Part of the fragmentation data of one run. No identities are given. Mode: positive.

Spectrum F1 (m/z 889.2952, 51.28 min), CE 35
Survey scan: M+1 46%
++++ (> 50 %)	872.127 761.027 747.328
+++ (20–50 %)	858.702 857.336
++ (5–20 %)	878.233 815.765 799.572 638.203 383.343

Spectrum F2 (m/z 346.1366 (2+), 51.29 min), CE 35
++++ (> 50 %)	337.206 336.551
+++ (20–50 %)	275.623
++ (5–20 %)	551.343 550.340 328.476 327.278 301.409 123.905
+ (≤ 5 %)	286.125

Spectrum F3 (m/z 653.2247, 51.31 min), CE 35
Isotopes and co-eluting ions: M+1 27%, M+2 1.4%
++++ (> 50 %)	521.237 520.155 272.081 271.103
+++ (20–50 %)	519.159 273.043
++ (5–20 %)	635.318 567.265 566.216
+ (≤ 5 %)	341.201

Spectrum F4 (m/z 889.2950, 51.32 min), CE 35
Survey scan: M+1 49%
++++ (> 50 %)	857.353 747.359
+++ (20–50 %)	872.307 871.605 858.426 761.303 760.531 743.762 562.170
++ (5–20 %)	567.360

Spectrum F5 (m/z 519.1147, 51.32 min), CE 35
++++ (> 50 %)	271.102
++ (5–20 %)	501.281 433.061
+ (≤ 5 %)	487.260 475.097 447.315 355.302 343.290

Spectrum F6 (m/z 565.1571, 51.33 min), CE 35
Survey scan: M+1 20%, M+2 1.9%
++++ (> 50 %)	271.065
+++ (20–50 %)	433.111
++ (5–20 %)	317.201
+ (≤ 5 %)	555.297 548.430 547.314 546.408 499.858 403.283

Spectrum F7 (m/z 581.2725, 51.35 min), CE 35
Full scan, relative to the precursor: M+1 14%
++++ (> 50 %)	564.328 521.373
++ (5–20 %)	546.425 504.341
+ (≤ 5 %)	565.402 562.409 535.517 522.404 452.310 435.395

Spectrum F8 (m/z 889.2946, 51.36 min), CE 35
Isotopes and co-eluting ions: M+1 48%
++++ (> 50 %)	870.663 857.531 845.415 747.125
+++ (20–50 %)	880.173 758.404 727.084 707.234 662.498 301.317

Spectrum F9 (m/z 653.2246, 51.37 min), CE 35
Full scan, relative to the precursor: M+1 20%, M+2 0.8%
++++ (> 50 %)	521.185 520.140 272.043 271.097
+++ (20–50 %)	519.289 273.025
++ (5–20 %)	635.261 566.071 341.219
+ (≤ 5 %)	476.205

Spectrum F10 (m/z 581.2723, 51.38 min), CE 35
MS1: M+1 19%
++++ (> 50 %)	564.333 521.356
++ (5–20 %)	546.393 504.362
+ (≤ 5 %)	565.398 535.384 493.404 486.287 435.285 255.120

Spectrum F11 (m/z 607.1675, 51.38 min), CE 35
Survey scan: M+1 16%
++++ (> 50 %)	475.168 271.076
+ (≤ 5 %)	457.196 403.099

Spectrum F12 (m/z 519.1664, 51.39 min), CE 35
++++ (> 50 %)	271.077
++ (5–20 %)	501.273 487.209 433.140 343.214
+ (≤ 5 %)	475.243 473.316 447.133 299.228

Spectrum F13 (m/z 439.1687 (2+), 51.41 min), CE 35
++++ (> 50 %)	430.234 429.372 373.866 364.890
+++ (20–50 %)	566.263 400.875 365.762 310.120
++ (5–20 %)	567.312 416.418

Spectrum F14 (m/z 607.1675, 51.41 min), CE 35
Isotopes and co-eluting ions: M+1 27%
++++ (> 50 %)	475.120 271.079
+ (≤ 5 %)	457.176 403.171

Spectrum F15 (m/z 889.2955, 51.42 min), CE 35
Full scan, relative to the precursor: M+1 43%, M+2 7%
++++ (> 50 %)	871.369 868.832 857.376
+++ (20–50 %)	870.131 851.953 847.807 839.358 795.759 747.255 742.038

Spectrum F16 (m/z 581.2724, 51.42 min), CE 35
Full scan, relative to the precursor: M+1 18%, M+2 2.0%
++++ (> 50 %)	564.333 521.327
++ (5–20 %)	546.431 504.324
+ (≤ 5 %)	565.403 535.353 493.446 486.353 452.377 435.359

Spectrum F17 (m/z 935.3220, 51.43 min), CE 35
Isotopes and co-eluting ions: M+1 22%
++++ (> 50 %)	889.244 271.192
+++ (20–50 %)	917.389 788.257 433.271
++ (5–20 %)	727.142 607.442 467.070 421.455 336.959

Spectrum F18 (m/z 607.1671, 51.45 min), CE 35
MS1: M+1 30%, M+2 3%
++++ (> 50 %)	475.132 271.091
+ (≤ 5 %)	457.143 403.152 313.214

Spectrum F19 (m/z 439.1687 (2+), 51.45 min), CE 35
++++ (> 50 %)	429.459 373.908 364.950
+++ (20–50 %)	566.219 430.231 416.422 400.905 365.748 310.119
++ (5–20 %)	567.233

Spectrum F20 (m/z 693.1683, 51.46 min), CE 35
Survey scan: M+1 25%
++++ (> 50 %)	271.156
+++ (20–50 %)	519.136
++ (5–20 %)	607.101
+ (≤ 5 %)	675.236 674.239 649.294 501.186 475.228 445.227 313.226

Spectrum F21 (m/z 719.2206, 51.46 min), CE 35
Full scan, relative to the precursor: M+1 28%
++++ (> 50 %)	433.069 271.131
++ (5–20 %)	557.270
+ (≤ 5 %)	701.345 700.175 313.227

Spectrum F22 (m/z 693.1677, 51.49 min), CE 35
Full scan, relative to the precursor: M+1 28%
++++ (> 50 %)	271.077
+++ (20–50 %)	519.137
++ (5–20 %)	607.108
+ (≤ 5 %)	675.323 674.184 649.157 501.270 475.190 445.125 433.175

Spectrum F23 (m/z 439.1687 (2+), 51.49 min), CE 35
++++ (> 50 %)	429.434 416.450 364.881
+++ (20–50 %)	566.280 430.259 400.757 373.897 365.751 310.117
++ (5–20 %)	567.299

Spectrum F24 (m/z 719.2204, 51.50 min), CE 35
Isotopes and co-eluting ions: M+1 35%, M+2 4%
++++ (> 50 %)	433.078 271.093
++ (5–20 %)	557.308
+ (≤ 5 %)	701.255 700.280 539.256

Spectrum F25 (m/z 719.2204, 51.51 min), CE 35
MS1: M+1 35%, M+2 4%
++++ (> 50 %)	433.121 271.070
++ (5–20 %)	557.247 272.156
+ (≤ 5 %)	701.130 558.352 434.154

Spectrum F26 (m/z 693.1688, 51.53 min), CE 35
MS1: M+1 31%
++++ (> 50 %)	271.065
+++ (20–50 %)	519.160
++ (5–20 %)	607.204
+ (≤ 5 %)	675.201 674.323 649.154 501.174 475.223 445.165 433.159

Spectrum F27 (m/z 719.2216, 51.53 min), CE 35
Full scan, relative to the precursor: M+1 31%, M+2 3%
++++ (> 50 %)	433.129 271.074
++ (5–20 %)	557.302
+ (≤ 5 %)	701.262 700.382 539.295 313.197

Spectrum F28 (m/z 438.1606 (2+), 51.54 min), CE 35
++++ (> 50 %)	429.264 416.281 364.749
+++ (20–50 %)	566.175 428.391 400.705 399.867 373.674 310.176
++ (5–20 %)	415.421

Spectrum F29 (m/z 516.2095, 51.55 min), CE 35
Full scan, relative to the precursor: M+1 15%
++++ (> 50 %)	498.167
+++ (20–50 %)	343.011 205.015
++ (5–20 %)	474.314 463.388 451.851 451.206 442.425 362.871 271.221

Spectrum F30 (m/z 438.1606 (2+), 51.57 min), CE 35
++++ (> 50 %)	429.017
+++ (20–50 %)	416.230 373.724 364.719
++ (5–20 %)	566.312 415.480 400.816 399.921 372.846 310.108

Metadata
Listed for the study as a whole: Petroselinum crispum, blank sample
Mass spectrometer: LTQ-FT (Thermo Fisher Scientific)
This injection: organism: Petroselinum crispum; tissue: root; cultivar: Paramount; treatment: cultivation shelf grown, 34S labeled
Title: LC-MS analysis of parsley
Repository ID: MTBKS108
